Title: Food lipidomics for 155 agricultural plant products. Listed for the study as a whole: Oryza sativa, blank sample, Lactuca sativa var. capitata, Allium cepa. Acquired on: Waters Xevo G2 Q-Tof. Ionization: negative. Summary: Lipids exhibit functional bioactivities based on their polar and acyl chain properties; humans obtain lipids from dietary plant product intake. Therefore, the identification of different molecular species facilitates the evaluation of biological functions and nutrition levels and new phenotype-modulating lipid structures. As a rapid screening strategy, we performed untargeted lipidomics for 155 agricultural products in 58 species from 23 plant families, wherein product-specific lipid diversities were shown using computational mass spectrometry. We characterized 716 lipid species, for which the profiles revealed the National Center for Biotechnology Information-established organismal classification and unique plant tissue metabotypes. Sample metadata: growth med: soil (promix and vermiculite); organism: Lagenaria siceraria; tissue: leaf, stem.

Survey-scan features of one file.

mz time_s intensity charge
698.595 312 1.4e3 -
1289.937 313 2.7e3 1
395.388 313 2.4e3 -
1000.557 313 1.1e3 1
1287.926 314 3.7e3 -
981.533 314 1.5e3 1
1054.526 314 1.4e3 -
957.527 314 9.1e2 -
938.694 315 6.4e3 -
937.780 315 5.9e3 -
1052.521 315 4.3e3 -
927.509 315 3.2e3 1
987.554 315 1.4e3 -
1081.412 315 1.3e3 1
937.537 317 6.5e5 1
951.552 317 1.6e4 1
954.534 317 9.0e3 1
990.497 317 1.1e3 -
940.769 317 8.9e2 -
888.681 318 1.7e4 1
1052.515 318 5.8e3 1
842.675 318 4.4e3 1
1051.514 319 5.3e3 -
905.671 319 3.1e3 1
975.568 319 2.3e3 -
796.587 319 1.4e3 -
1055.546 319 1.0e3 -
989.559 319 9.5e2 -
1006.538 319 8.1e2 -
976.553 321 2.5e3 1
1002.661 321 1.4e3 -
929.517 321 9.9e2 -
999.562 321 8.7e2 1
1022.528 321 7.6e2 1
878.656 322 2.2e3 -
995.573 322 8.7e2 1
879.645 323 3.5e3 -
881.652 323 1.2e3 1
997.559 324 1.8e3 1
804.650 325 9.6e2 1
